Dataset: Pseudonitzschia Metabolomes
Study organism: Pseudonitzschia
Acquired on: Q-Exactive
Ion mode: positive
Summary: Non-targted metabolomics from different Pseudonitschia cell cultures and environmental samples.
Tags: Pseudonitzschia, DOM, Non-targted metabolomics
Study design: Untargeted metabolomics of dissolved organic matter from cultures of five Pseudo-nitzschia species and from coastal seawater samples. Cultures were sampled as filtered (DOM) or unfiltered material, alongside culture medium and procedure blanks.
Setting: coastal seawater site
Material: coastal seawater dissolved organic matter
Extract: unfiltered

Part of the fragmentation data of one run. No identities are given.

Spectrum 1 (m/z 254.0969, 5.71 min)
Abundant: m/z 187.0912 194.9663 235.9930 249.0006
Less abundant: m/z 84.9599 97.0073 99.0265 146.0600 151.0546 192.0030 205.1020 212.9326 212.9478 230.9590 230.9901 231.0814 236.1310
Low abundance: m/z 81.0702 93.0701 105.0702 107.0858 109.1014 166.9720 190.0502 208.1356 210.1068 213.0708 222.1138 236.1638 237.1126

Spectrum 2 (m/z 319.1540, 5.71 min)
Abundant: m/z 107.0855 165.0551 217.0864 217.1217 259.1324 273.1495 277.1436 301.1439 319.1537
Less abundant: m/z 83.0858 93.0700 105.0700 109.0649 119.0857 121.0648 121.1014 123.0442 145.1014 151.0757 157.1015 171.1169 173.0963 175.0755 189.0910 191.1066 199.1120 213.1270 215.1065 219.1019 227.1426 231.1369 235.1333 241.1223 255.1375 283.1334 301.1803

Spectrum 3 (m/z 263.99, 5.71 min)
Abundant: m/z 222.9614 240.9718
Less abundant: m/z 173.0059 178.9714 241.1048
Low abundance: m/z 194.9664 235.9930 254.0033

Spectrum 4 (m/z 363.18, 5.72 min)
Abundant: m/z 299.1643 327.1594 345.1330 345.1711 363.1800
Less abundant: m/z 93.0699 105.0701 107.0857 109.0648 119.0857 135.0806 143.0862 145.1013 157.1015 159.1173 161.0966 171.1176 173.0964 183.1166 194.9662 208.9817 211.1488 213.1274 215.1069 229.1232 239.1427 253.1229 257.1177 257.1531 271.1338 271.1691 281.1536 285.1487 299.1295 317.1386 317.1761

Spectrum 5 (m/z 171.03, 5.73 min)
Abundant: m/z 97.0077 120.0237 130.0080 148.0186
Less abundant: m/z 78.9973 111.0441
Low abundance: m/z 102.0130 153.0912

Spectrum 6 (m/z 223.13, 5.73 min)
Abundant: m/z 178.9713
Less abundant: m/z 166.9714 176.9808 194.9663 199.9968 223.1330
Low abundance: m/z 107.0856 121.1013 145.1015 150.9763 163.1119 167.0706 181.1228 184.9818 196.9819 205.1225

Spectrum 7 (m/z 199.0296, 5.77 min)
Abundant: m/z 106.9920 125.0025 158.0030 176.0135
Less abundant: m/z 97.0077
Low abundance: m/z 78.9972 130.0078 148.0185

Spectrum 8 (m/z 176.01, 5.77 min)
Abundant: m/z 97.0077 106.9920 125.0026 158.0031
Less abundant: m/z 148.0186 166.0292 176.0135
Low abundance: m/z 78.9972 130.0080

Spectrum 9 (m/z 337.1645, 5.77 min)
Abundant: m/z 157.1014 171.1168 175.1118 231.1380 255.1386 259.1334 273.1485 291.1593 301.1432 319.1172 319.1542 337.1633
Less abundant: m/z 95.0492 105.0701 107.0856 109.0652 113.0595 119.0856 131.0856 133.1013 135.0806 145.1016 147.0806 149.0965 159.1174 161.0963 173.0965 187.1124 191.1064 203.1068 213.1285 236.1286 245.1535 277.1432 278.1391 305.1380

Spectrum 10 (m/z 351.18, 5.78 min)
Abundant: m/z 105.0702 107.0857 109.0650 109.1013 119.0859 133.1013 145.1018 149.0963 157.1013 163.1119 171.1173 203.1062 241.1230 245.1162 259.1328 269.1539 287.1281 287.1639 305.1375 305.1740 315.1589 333.1331 333.1701 351.1795
Less abundant: m/z 95.0857 159.0802 159.1170 173.0963 181.1231 187.1123 189.0910 199.1122 213.1277 227.1076 227.1443 231.1021

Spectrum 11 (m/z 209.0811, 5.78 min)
Abundant: m/z 135.0442 150.0678 167.0706 177.0549 191.0705 209.0812
Less abundant: m/z 79.0544 81.0701 83.0494 84.9597 91.0544 93.0701 95.0493 105.0700 107.0494 107.0858 109.0650 111.0442 119.0856 121.0286 121.0650 121.1012 123.0807 131.0858 135.0806 145.1016 147.0443 149.0600 149.0964 153.0549 163.0757 163.1119 173.9822 185.9699 191.1068 194.9663

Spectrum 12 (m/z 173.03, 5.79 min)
Abundant: m/z 122.0193 132.0036 150.0143
Less abundant: m/z 99.0033
Low abundance: m/z 97.0077 173.0302

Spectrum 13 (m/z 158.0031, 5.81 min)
Abundant: m/z 97.0075 106.9918 125.0024
Less abundant: m/z 78.9971
Low abundance: m/z 148.0184 158.0028

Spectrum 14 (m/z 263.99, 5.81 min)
Abundant: m/z 222.9614 240.9718
Less abundant: m/z 173.0060 178.9714 241.1050
Low abundance: m/z 175.0018 194.9663 235.9928 254.0031

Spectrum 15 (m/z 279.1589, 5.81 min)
Abundant: m/z 137.0600 175.1121 279.1592
Less abundant: m/z 95.0492 99.0442 109.0650 119.0858 133.1018 135.0807 145.0861 145.1016 157.1014 159.1172 161.0966 163.0757 165.0551 173.0965 173.1326 177.0916 187.1124 193.1225 194.9903 195.1017 201.1278 205.0861 215.1080 215.1432 219.1015 219.1379 221.1176 223.0966 233.1541 243.1381 251.1647 261.1111 261.1481

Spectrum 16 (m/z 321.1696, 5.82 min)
Abundant: m/z 109.0650 151.0755 187.1122 189.1275 207.1381 215.1432 257.1538 261.1482 275.1617 285.1486 303.1591 321.1700
Less abundant: m/z 93.0701 95.0494 101.0236 105.0701 107.0855 119.0856 123.0804 133.1013 145.1015 157.1012 159.0804 159.1174 161.0966 165.0912 171.1172 173.0966 201.1274 215.1071 229.1217 243.1377 257.1165 261.1086 275.1319 303.1233

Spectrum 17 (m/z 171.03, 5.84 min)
Abundant: m/z 97.0077 120.0237 130.0080 148.0186
Less abundant: m/z 78.9972
Low abundance: m/z 102.0130 111.0442

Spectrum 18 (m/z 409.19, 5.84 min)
Abundant: m/z 81.0703 95.0493 105.0702 107.0857 109.0652 119.0857 123.0806 133.1016 135.0808 145.1018 147.0808 151.0757 157.1016 161.0965 165.0917 171.1171 175.1121 185.1327 187.1122 213.1278 215.1073 253.1226 257.1538 285.1483 299.1280 299.1634 317.1383 327.1597 345.1359 345.1676 363.1405 373.1252 373.1653 391.1338 391.1765 409.1852

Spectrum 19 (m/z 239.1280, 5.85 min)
Abundant: m/z 83.0493 97.0649 107.0856 113.0598 119.0856 121.0649 137.0962 139.0755 155.0705 161.0963 179.1069 197.1174 239.1281
Less abundant: m/z 83.0857 85.0286 93.0701 95.0493 95.0856 105.0700 109.0648 109.1013 111.0806 123.0442 125.0963 133.1012 135.0804 137.0602 147.0807 151.0755 151.1117 163.0757 181.0861 189.0912 193.1227 203.1068 221.1173

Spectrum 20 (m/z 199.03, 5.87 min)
Abundant: m/z 106.9919 125.0024 158.0029 176.0133
Less abundant: m/z 97.0076
Low abundance: m/z 78.9971 130.0078 148.0184

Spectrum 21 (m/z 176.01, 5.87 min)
Abundant: m/z 97.0077 106.9920 125.0025 158.0030
Less abundant: m/z 148.0185 166.0292 176.0135
Low abundance: m/z 78.9972 130.0079

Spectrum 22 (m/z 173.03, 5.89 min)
Abundant: m/z 122.0193 132.0036 150.0143
Less abundant: m/z 99.0033
Low abundance: m/z 97.0077 173.0302

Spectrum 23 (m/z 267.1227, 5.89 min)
Abundant: m/z 207.1019 225.1124 249.1122 267.1222
Less abundant: m/z 81.0701 95.0492 95.0858 105.0701 107.0856 109.0649 119.0857 121.1012 123.0806 125.0963 129.0183 133.1013 137.0601 137.0961 147.0807 161.0963 165.0549 165.0913 175.1118 179.1066 189.0914 189.1275 193.0498 203.1067 221.1175 231.1020 231.1368 249.1484
Low abundance: m/z 109.1015 145.1014 147.1175 161.1327

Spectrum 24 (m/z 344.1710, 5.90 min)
Abundant: m/z 207.1019 225.1126
Less abundant: m/z 97.1013 107.0856 125.0962 129.0183 165.0913 189.0914 231.1019 249.1124 267.1226
Low abundance: m/z 81.0702 93.0700 95.0494 95.0858 109.0648 121.1015 123.0805 133.1014 137.0960 147.0810 161.0958 167.0710 179.1069 191.0701 302.9469

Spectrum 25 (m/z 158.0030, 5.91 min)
Abundant: m/z 97.0076 106.9919 125.0024
Less abundant: m/z 78.9972
Low abundance: m/z 148.0184 158.0029

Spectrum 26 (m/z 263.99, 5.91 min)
Abundant: m/z 222.9615 240.9719
Less abundant: m/z 173.0060 178.9714 241.1050
Low abundance: m/z 194.9663 235.9929 254.0033

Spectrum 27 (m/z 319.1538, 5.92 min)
Abundant: m/z 93.0700 167.0710 213.1275 259.1332 273.1491 277.1434 301.1442 319.1541
Less abundant: m/z 81.0701 83.0493 95.0492 95.0855 105.0701 107.0855 109.0649 119.0856 123.0802 131.0854 133.1014 135.0807 145.1015 147.0802 149.0961 151.0758 157.1015 171.1176 173.0961 175.0756 215.1071 217.0860 217.1213 227.1438 231.1378 241.1223 255.1379 301.1803

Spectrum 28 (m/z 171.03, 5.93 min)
Abundant: m/z 97.0077 120.0237 130.0080 148.0186
Less abundant: m/z 78.9973
Low abundance: m/z 102.0130 111.0442

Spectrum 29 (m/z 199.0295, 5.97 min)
Abundant: m/z 106.9919 125.0025 158.0029 176.0134
Less abundant: m/z 97.0076
Low abundance: m/z 78.9972 130.0078 148.0185

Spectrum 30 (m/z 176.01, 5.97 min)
Abundant: m/z 97.0077 106.9920 125.0025 158.0030
Less abundant: m/z 148.0186 166.0292 176.0135
Low abundance: m/z 78.9972 130.0079
